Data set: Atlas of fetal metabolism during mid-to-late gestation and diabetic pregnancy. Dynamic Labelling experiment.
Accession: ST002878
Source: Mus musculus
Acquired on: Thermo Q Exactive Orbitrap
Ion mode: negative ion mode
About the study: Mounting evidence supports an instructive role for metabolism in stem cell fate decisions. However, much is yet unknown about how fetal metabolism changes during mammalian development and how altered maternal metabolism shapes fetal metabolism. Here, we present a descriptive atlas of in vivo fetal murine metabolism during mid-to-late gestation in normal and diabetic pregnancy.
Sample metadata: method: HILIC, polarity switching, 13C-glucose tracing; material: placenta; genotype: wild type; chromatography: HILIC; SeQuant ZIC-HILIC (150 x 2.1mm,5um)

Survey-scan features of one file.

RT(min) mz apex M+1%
8.66 174.946 1.0e5 -
8.66 172.000 9.2e4 -
8.66 327.984 8.2e4 -
8.66 272.003 7.3e4 -
8.66 746.282 7.1e4 29
8.66 268.049 3.3e4 -
8.66 297.243 1.9e4 -
8.72 684.050 3.1e5 -
8.72 650.037 2.0e5 19
8.72 503.998 2.0e5 -
8.72 303.035 1.9e5 29
8.72 111.019 1.8e5 -
8.72 346.055 1.7e5 -
8.72 710.047 1.7e5 -
8.72 272.883 1.5e5 -
8.72 494.046 1.4e5 -
8.72 563.067 1.3e5 -
8.72 246.967 1.3e5 -
8.72 120.979 1.2e5 -
8.72 105.935 1.2e5 -
8.72 151.519 1.0e5 -
8.72 644.028 1.0e5 -
8.72 469.985 8.2e4 -
8.72 839.141 6.4e4 -
8.72 632.069 5.7e4 -
8.72 228.957 4.0e4 -
8.72 124.039 2.2e4 -
8.77 202.071 2.8e5 -
8.77 286.033 1.7e5 -
8.77 635.121 1.6e5 -
8.77 405.100 8.3e4 -
8.77 427.041 8.0e4 -
8.77 290.088 7.3e4 -
8.77 351.015 6.9e4 -
8.77 214.048 6.1e4 -
8.77 242.043 5.4e4 -
8.77 443.139 4.8e4 -
8.77 136.990 4.6e4 -
8.77 223.045 3.9e4 -
8.77 152.070 1.9e4 -
8.77 185.117 1.8e4 -
8.77 108.020 1.8e4 -
8.82 118.050 3.0e5 -
8.82 243.027 3.0e5 -
8.82 240.018 2.9e5 -
8.82 341.108 2.5e5 16
8.82 190.035 2.2e5 -
8.82 201.037 1.9e5 -
8.82 292.067 1.5e5 -
8.82 171.040 1.4e5 -
8.82 236.077 1.1e5 -
8.82 248.077 1.1e5 -
8.82 294.082 1.1e5 -
8.82 313.171 1.0e5 -
8.82 589.022 9.7e4 -
8.82 220.082 9.5e4 -
8.82 125.023 9.0e4 -
8.82 221.011 8.7e4 -
8.82 291.083 8.4e4 -
8.82 228.048 8.4e4 -
8.82 179.996 8.2e4 -
8.82 265.147 8.1e4 -
8.82 167.996 7.2e4 -
8.82 159.029 6.9e4 -
8.82 189.003 5.6e4 -
8.82 374.985 4.8e4 -
8.82 270.028 4.4e4 -
8.82 281.087 3.7e4 -
8.82 291.199 3.6e4 -
8.82 311.168 2.9e4 -
8.82 325.184 2.6e4 -
8.82 140.985 2.0e4 -
8.88 342.056 3.2e5 -
8.88 132.029 3.1e5 -
8.88 146.045 2.6e5 -
8.88 503.160 2.5e5 22
8.88 270.968 2.1e5 -
8.88 306.989 2.0e5 -
8.88 138.979 1.6e5 -
8.88 306.076 1.5e5 -
8.88 438.983 1.5e5 -
8.88 113.023 1.3e5 -
8.88 383.119 1.2e5 14
8.88 266.088 1.2e5 -
8.88 406.037 1.1e5 -
8.88 232.021 8.9e4 -
8.88 160.024 8.6e4 -
8.88 448.169 8.4e4 -
8.88 215.032 8.0e4 -
8.88 396.114 7.9e4 -
8.88 284.008 7.5e4 -
8.88 221.066 7.4e4 -
8.88 425.129 7.3e4 -
8.88 384.965 7.2e4 -
8.88 177.039 6.7e4 -
8.88 460.152 6.6e4 34
8.88 215.055 4.7e4 -
8.88 234.061 4.6e4 -
8.88 277.184 4.1e4 -
8.88 487.995 3.8e4 -
